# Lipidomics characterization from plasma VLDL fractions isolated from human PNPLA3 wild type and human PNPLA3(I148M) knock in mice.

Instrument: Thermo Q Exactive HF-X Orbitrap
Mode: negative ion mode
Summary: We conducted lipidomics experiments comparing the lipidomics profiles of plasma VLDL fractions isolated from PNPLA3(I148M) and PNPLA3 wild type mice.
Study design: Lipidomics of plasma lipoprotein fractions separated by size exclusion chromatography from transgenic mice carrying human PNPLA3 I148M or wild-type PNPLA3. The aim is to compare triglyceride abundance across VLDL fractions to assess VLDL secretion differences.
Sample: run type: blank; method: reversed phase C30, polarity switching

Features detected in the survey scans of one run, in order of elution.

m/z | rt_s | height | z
399.9600 | 819 | 7.6e4 | -
624.8599 | 819 | 1.1e5 | -
743.5957 | 819 | 9.6e4 | -
443.1510 | 819 | 8.8e4 | -
317.0969 | 819 | 8.0e4 | -
471.9434 | 819 | 7.5e4 | -
209.0455 | 819 | 7.4e4 | -
642.8076 | 819 | 7.4e4 | -
652.8286 | 820 | 1.2e5 | -
209.1542 | 820 | 1.2e5 | -
540.8576 | 820 | 1.0e5 | -
253.1448 | 820 | 9.1e4 | -
611.5613 | 820 | 8.3e4 | -
288.9363 | 821 | 9.7e4 | -
920.9517 | 821 | 8.4e4 | -
249.9638 | 822 | 1.3e5 | -
329.1584 | 822 | 7.3e4 | -
640.8098 | 823 | 1.1e5 | -
222.8783 | 824 | 1.5e5 | -
216.8795 | 824 | 1.1e5 | -
358.0868 | 824 | 8.6e4 | -
224.8715 | 825 | 1.7e5 | -
770.9612 | 825 | 8.9e4 | -
576.8823 | 825 | 8.1e4 | -
825.6350 | 826 | 1.5e5 | 1
401.0880 | 826 | 1.5e5 | -
248.8271 | 826 | 1.1e5 | -
710.6511 | 827 | 8.3e4 | -
702.5091 | 828 | 1.4e5 | -
550.8807 | 828 | 1.0e5 | -
301.5257 | 828 | 8.1e4 | -
330.1120 | 829 | 1.2e5 | -
756.9454 | 829 | 1.1e5 | -
552.9426 | 829 | 8.4e4 | -
278.1110 | 829 | 8.0e4 | -
665.5769 | 830 | 1.1e5 | -
248.8300 | 830 | 9.6e4 | -
688.9581 | 830 | 8.8e4 | -
200.9191 | 830 | 8.1e4 | -
439.8892 | 830 | 7.6e4 | -
294.9538 | 830 | 7.6e4 | -
249.9638 | 831 | 1.5e5 | -
534.9319 | 831 | 9.1e4 | -
313.0722 | 831 | 8.3e4 | -
634.8831 | 831 | 7.9e4 | -
664.5725 | 833 | 2.5e5 | -
232.9319 | 834 | 1.4e5 | -
247.7952 | 834 | 1.1e5 | -
236.1057 | 834 | 7.8e4 | -
285.9093 | 834 | 7.3e4 | -
466.9443 | 834 | 7.2e4 | -
357.1159 | 834 | 8.4e4 | -
369.1029 | 834 | 7.3e4 | -
249.2190 | 835 | 1.4e5 | -
372.1272 | 835 | 8.6e4 | -
840.9454 | 836 | 1.1e5 | -
737.5798 | 836 | 9.4e4 | -
358.0867 | 836 | 8.2e4 | -
737.6790 | 836 | 8.0e4 | -
758.9423 | 836 | 7.8e4 | -
243.0605 | 837 | 9.4e4 | -
1433.9597 | 839 | 1.0e5 | -
248.9261 | 839 | 8.6e4 | -
610.8428 | 839 | 7.8e4 | -
689.5849 | 840 | 1.2e5 | -
209.0455 | 841 | 1.3e5 | -
396.8915 | 841 | 1.3e5 | -
249.0154 | 841 | 1.2e5 | -
401.0879 | 841 | 1.1e5 | -
793.6300 | 841 | 9.8e4 | -
540.5088 | 841 | 8.8e4 | -
500.9070 | 841 | 8.5e4 | -
457.3888 | 841 | 7.8e4 | -
280.0900 | 842 | 8.2e4 | -
440.4193 | 842 | 8.0e4 | -
537.5257 | 843 | 8.0e4 | -
317.0967 | 843 | 7.6e4 | -
472.9359 | 844 | 7.9e4 | -
248.9321 | 846 | 1.2e5 | -
762.6029 | 846 | 1.1e5 | -
658.8199 | 847 | 9.6e4 | -
249.4391 | 848 | 7.4e4 | -
367.1353 | 848 | 8.6e4 | -
595.5686 | 848 | 8.0e4 | -
454.4355 | 849 | 1.0e5 | -
249.9639 | 850 | 1.5e5 | -
346.9973 | 850 | 8.9e4 | -
1266.9841 | 850 | 7.6e4 | -
287.0988 | 851 | 1.1e5 | -
220.8775 | 853 | 2.5e5 | -
224.8739 | 853 | 1.7e5 | -
343.1242 | 853 | 1.1e5 | -
209.9263 | 853 | 8.7e4 | -
285.9093 | 853 | 8.2e4 | -
222.8781 | 854 | 2.3e5 | -
228.9054 | 854 | 1.7e5 | -
348.8593 | 854 | 1.7e5 | -
511.7928 | 854 | 1.4e5 | -
224.8799 | 854 | 1.3e5 | -
236.9298 | 855 | 1.8e5 | -
232.9318 | 855 | 1.2e5 | -
794.9511 | 855 | 1.2e5 | -
229.0504 | 855 | 1.1e5 | -
553.5222 | 855 | 9.5e4 | -
582.9086 | 855 | 7.5e4 | -
249.9639 | 856 | 1.2e5 | -
736.5853 | 856 | 1.1e5 | -
267.0679 | 856 | 1.1e5 | -
1933.9280 | 856 | 1.0e5 | -
610.8420 | 856 | 7.6e4 | -
282.9428 | 857 | 9.5e4 | -
443.1513 | 857 | 9.2e4 | -
569.5146 | 857 | 7.5e4 | -
248.7757 | 857 | 1.2e5 | -
317.0968 | 858 | 1.1e5 | -
237.0757 | 858 | 8.2e4 | -
301.5261 | 858 | 8.2e4 | -
330.1119 | 859 | 1.1e5 | -
369.1029 | 859 | 7.7e4 | -
795.5633 | 860 | 1.3e5 | -
294.9539 | 860 | 1.0e5 | -
280.0899 | 861 | 8.7e4 | -
1433.9608 | 862 | 8.0e4 | -
425.4005 | 863 | 1.6e5 | -
581.5294 | 863 | 1.0e5 | -
719.5870 | 864 | 1.2e5 | -
224.8701 | 865 | 1.7e5 | -
553.5023 | 865 | 1.2e5 | -
235.9192 | 865 | 1.0e5 | -
590.8980 | 865 | 1.0e5 | -
239.9028 | 865 | 9.2e4 | -
537.5263 | 865 | 7.8e4 | -
200.9191 | 865 | 7.1e4 | -
652.8289 | 865 | 1.1e5 | -
357.1531 | 865 | 8.6e4 | -
399.9603 | 865 | 7.4e4 | -
471.9437 | 866 | 1.6e5 | -
484.9549 | 867 | 1.0e5 | -
208.0726 | 867 | 1.0e5 | -
248.9327 | 867 | 1.0e5 | -
840.9483 | 867 | 9.5e4 | -
640.8104 | 867 | 9.3e4 | -
649.5151 | 867 | 9.2e4 | -
507.2078 | 867 | 8.8e4 | -
222.8783 | 868 | 1.7e5 | -
216.8795 | 868 | 1.4e5 | -
482.9576 | 868 | 1.2e5 | -
209.1542 | 868 | 1.1e5 | -
710.6511 | 868 | 8.3e4 | -
221.8789 | 868 | 8.3e4 | -
457.3892 | 869 | 1.5e5 | -
1025.8521 | 869 | 1.4e5 | -
342.0533 | 869 | 1.0e5 | -
345.9829 | 869 | 7.7e4 | -
486.4237 | 869 | 7.2e4 | -
249.9639 | 870 | 2.5e5 | -
1075.8858 | 870 | 2.0e5 | -
207.9309 | 870 | 2.0e5 | -
1111.8819 | 870 | 1.5e5 | -
793.6308 | 870 | 1.2e5 | -
540.8584 | 870 | 1.2e5 | -
295.0362 | 870 | 1.0e5 | -
468.4512 | 870 | 1.0e5 | -
209.9265 | 870 | 1.0e5 | -
552.9429 | 870 | 9.5e4 | -
482.4666 | 870 | 9.3e4 | -
358.0864 | 870 | 9.3e4 | -
355.0872 | 870 | 8.3e4 | -
236.1058 | 870 | 7.7e4 | -
287.0986 | 870 | 7.2e4 | -
304.9144 | 871 | 1.5e5 | -
396.8916 | 871 | 1.5e5 | -
1020.8412 | 871 | 1.4e5 | -
367.9074 | 871 | 1.4e5 | -
514.9215 | 871 | 9.5e4 | -
639.5934 | 872 | 1.1e5 | -
411.3849 | 872 | 1.4e5 | -
536.8642 | 872 | 1.1e5 | -
553.5226 | 872 | 1.1e5 | -
369.1030 | 872 | 9.8e4 | -
200.9190 | 872 | 7.8e4 | -
920.9526 | 873 | 9.5e4 | -
1076.8907 | 873 | 8.8e4 | -
1433.9632 | 874 | 9.9e4 | -
249.2136 | 875 | 2.3e5 | -
610.8432 | 875 | 9.7e4 | -
638.8136 | 875 | 7.6e4 | -
224.8736 | 876 | 1.7e5 | -
568.8932 | 876 | 1.3e5 | -
228.9054 | 876 | 8.9e4 | -
230.0414 | 876 | 8.3e4 | -
397.3695 | 876 | 7.7e4 | -
202.9178 | 876 | 7.5e4 | -
249.2197 | 877 | 1.4e5 | -
238.0078 | 877 | 1.2e5 | -
770.9617 | 877 | 1.0e5 | -
248.7756 | 878 | 1.5e5 | -
249.1749 | 879 | 1.1e5 | -
443.1514 | 879 | 1.0e5 | -
492.8560 | 879 | 8.1e4 | -
210.8839 | 880 | 2.4e5 | -
212.8819 | 880 | 1.5e5 | -
424.8887 | 880 | 1.2e5 | -
763.6060 | 880 | 8.5e4 | -
562.8745 | 881 | 2.5e5 | -
314.9093 | 881 | 1.4e5 | -
690.9558 | 881 | 8.6e4 | -
250.1598 | 882 | 1.2e5 | -
1734.9405 | 882 | 1.2e5 | -
534.9318 | 882 | 9.3e4 | -
262.9896 | 882 | 7.7e4 | -
231.1102 | 882 | 7.6e4 | -
239.9028 | 883 | 1.1e5 | -
568.5403 | 883 | 8.3e4 | -
736.5863 | 883 | 7.8e4 | -
1366.9766 | 884 | 1.8e5 | -
248.9370 | 884 | 1.8e5 | -
301.5263 | 884 | 8.2e4 | -
1266.9838 | 884 | 7.9e4 | -
555.8389 | 885 | 2.1e5 | -
250.9808 | 885 | 2.1e5 | -
501.7870 | 885 | 1.7e5 | -
507.7986 | 885 | 1.4e5 | -
209.9264 | 885 | 1.2e5 | -
228.9054 | 885 | 1.1e5 | -
239.9500 | 885 | 9.6e4 | -
224.8698 | 886 | 1.7e5 | -
658.8205 | 886 | 1.0e5 | -
241.0950 | 886 | 7.7e4 | -
1633.9466 | 887 | 2.0e5 | -
249.9638 | 887 | 1.7e5 | -
253.1448 | 887 | 1.1e5 | -
317.0967 | 887 | 9.0e4 | -
249.1179 | 888 | 1.1e5 | -
243.0605 | 888 | 1.0e5 | -
642.8075 | 888 | 8.7e4 | -
576.8836 | 888 | 7.3e4 | -
249.9637 | 889 | 1.4e5 | -
221.9995 | 889 | 9.9e4 | -
235.9192 | 890 | 9.7e4 | -
401.0879 | 890 | 8.7e4 | -
372.1275 | 890 | 7.9e4 | -
537.5260 | 891 | 9.4e4 | -
357.1530 | 892 | 9.0e4 | -
582.8819 | 893 | 8.5e4 | -
742.5406 | 894 | 1.8e5 | -
249.9638 | 894 | 1.6e5 | -
526.4743 | 894 | 9.4e4 | -
610.8433 | 894 | 8.9e4 | -
793.6298 | 895 | 1.1e5 | -
440.4194 | 895 | 9.5e4 | -
743.5445 | 896 | 1.0e5 | -
357.1152 | 896 | 8.3e4 | -
249.9637 | 897 | 1.6e5 | -
247.7954 | 897 | 1.1e5 | -
208.0725 | 897 | 7.7e4 | -
285.9093 | 898 | 1.2e5 | -
282.9428 | 898 | 1.1e5 | -
770.9613 | 898 | 9.1e4 | -
534.9319 | 898 | 8.0e4 | -
659.4669 | 899 | 2.0e5 | -
317.9658 | 899 | 1.0e5 | -
239.9029 | 899 | 9.9e4 | -
743.5952 | 899 | 9.7e4 | -
329.1585 | 899 | 9.1e4 | -
222.8783 | 899 | 7.1e4 | -
1433.9625 | 900 | 1.2e5 | -
224.8726 | 901 | 1.9e5 | -
1533.9531 | 901 | 1.8e5 | -
249.0234 | 901 | 1.8e5 | -
1734.9428 | 901 | 1.1e5 | -
552.9424 | 901 | 1.0e5 | -
342.0532 | 901 | 8.9e4 | -
237.0757 | 901 | 8.8e4 | -
1165.9874 | 902 | 1.6e5 | -
756.9457 | 902 | 1.3e5 | -
1933.9278 | 902 | 1.2e5 | -
248.7756 | 902 | 1.1e5 | -
568.5398 | 902 | 1.0e5 | -
920.9531 | 902 | 9.3e4 | -
514.4547 | 902 | 8.2e4 | -
550.8806 | 902 | 1.4e5 | -
249.9637 | 903 | 1.6e5 | -
612.5639 | 903 | 7.5e4 | -
471.4046 | 904 | 1.1e5 | -
482.9575 | 904 | 1.1e5 | -
542.4859 | 904 | 8.9e4 | -
770.9614 | 905 | 1.0e5 | -
330.1119 | 906 | 1.6e5 | -
290.1195 | 906 | 9.3e4 | -
253.1448 | 906 | 9.1e4 | -
498.4622 | 908 | 8.9e4 | -
642.8067 | 908 | 7.1e4 | -
401.0876 | 909 | 8.9e4 | -
550.9450 | 910 | 1.2e5 | -
317.0966 | 910 | 9.2e4 | -
208.0726 | 910 | 8.0e4 | -
602.8543 | 911 | 1.0e5 | -
342.0535 | 912 | 9.1e4 | -
624.8603 | 913 | 9.0e4 | -
486.4238 | 913 | 7.9e4 | -
415.9251 | 913 | 7.7e4 | -
736.5862 | 914 | 1.2e5 | -
228.9054 | 914 | 9.6e4 | -
514.4544 | 914 | 9.0e4 | -
472.9361 | 915 | 9.0e4 | -
245.9890 | 916 | 1.4e5 | -
249.9639 | 917 | 1.8e5 | -
920.9518 | 917 | 1.1e5 | -
542.4865 | 917 | 7.9e4 | -
335.0518 | 919 | 7.5e4 | -
838.9482 | 920 | 1.6e5 | -
349.8750 | 920 | 1.4e5 | -
743.5959 | 920 | 1.2e5 | -
369.1030 | 920 | 1.1e5 | -
758.9425 | 920 | 1.0e5 | -
243.0606 | 920 | 9.7e4 | -
582.8826 | 920 | 9.4e4 | -
209.1543 | 920 | 9.1e4 | -
498.4620 | 920 | 7.4e4 | -
282.9430 | 921 | 9.6e4 | -
658.8189 | 921 | 7.3e4 | -
590.8988 | 921 | 7.2e4 | -
484.9549 | 922 | 1.0e5 | -
231.1101 | 922 | 8.8e4 | -
710.6506 | 922 | 8.6e4 | -
616.8704 | 922 | 8.5e4 | -
458.8951 | 922 | 8.2e4 | -
249.2133 | 923 | 2.3e5 | -
343.1241 | 923 | 1.2e5 | -
552.9427 | 923 | 8.4e4 | -
301.5256 | 923 | 8.2e4 | -
1433.9620 | 923 | 8.0e4 | -
510.4972 | 923 | 7.1e4 | -
232.9319 | 925 | 1.0e5 | -
526.4741 | 925 | 8.1e4 | -
411.3852 | 925 | 7.7e4 | -
362.9414 | 926 | 1.1e5 | -
624.8596 | 926 | 1.1e5 | -
246.9776 | 926 | 8.4e4 | -
770.9614 | 926 | 7.5e4 | -
248.9375 | 927 | 2.0e5 | -
346.9973 | 927 | 9.9e4 | -
467.9484 | 927 | 7.2e4 | -
353.9549 | 928 | 1.2e5 | -
247.7953 | 928 | 1.0e5 | -
1007.8980 | 928 | 1.0e5 | -
446.9064 | 929 | 1.7e5 | -
401.0881 | 929 | 8.3e4 | -
303.9139 | 930 | 1.3e5 | -
212.9649 | 930 | 9.5e4 | -
610.8432 | 930 | 7.8e4 | -
443.1512 | 930 | 1.1e5 | -
280.0899 | 930 | 9.2e4 | -
652.8289 | 931 | 1.2e5 | -
623.5992 | 931 | 9.6e4 | -
440.4194 | 931 | 9.2e4 | -
287.0693 | 932 | 8.7e4 | -
329.1584 | 932 | 8.1e4 | -
667.6253 | 933 | 8.3e4 | -
920.9524 | 933 | 7.8e4 | -
553.5225 | 934 | 1.3e5 | -
288.9364 | 934 | 1.0e5 | -
232.9318 | 934 | 9.8e4 | -
642.8069 | 934 | 8.7e4 | -
471.9431 | 935 | 7.5e4 | -
840.9463 | 936 | 1.1e5 | -
1055.8970 | 936 | 7.7e4 | -
536.8640 | 937 | 1.1e5 | -
1933.9268 | 937 | 1.0e5 | -
526.4743 | 937 | 8.1e4 | -
540.9239 | 937 | 7.4e4 | -
249.9639 | 938 | 1.8e5 | -
245.9890 | 938 | 1.3e5 | -
690.9554 | 938 | 9.6e4 | -
317.0966 | 938 | 7.9e4 | -
586.8380 | 938 | 8.1e4 | -
301.1152 | 939 | 9.0e4 | -
237.0757 | 939 | 7.4e4 | -
357.1160 | 940 | 8.5e4 | -
455.1516 | 940 | 7.4e4 | -
243.0605 | 941 | 8.9e4 | -
550.8805 | 942 | 1.1e5 | -
248.8308 | 942 | 1.1e5 | -
582.8817 | 942 | 8.1e4 | -
469.4266 | 943 | 1.4e5 | -
280.0900 | 943 | 8.6e4 | -
246.9775 | 943 | 7.1e4 | -
285.9092 | 944 | 1.4e5 | -
204.9401 | 944 | 1.0e5 | -
355.0870 | 944 | 9.7e4 | -
1096.8574 | 944 | 7.3e4 | -
287.0693 | 945 | 1.0e5 | -
249.2200 | 946 | 1.4e5 | -
560.8763 | 947 | 2.3e5 | -
282.9428 | 947 | 1.1e5 | -
640.5962 | 947 | 9.4e4 | -
358.0867 | 947 | 9.4e4 | -
216.1178 | 947 | 9.4e4 | -
772.9584 | 947 | 8.3e4 | -
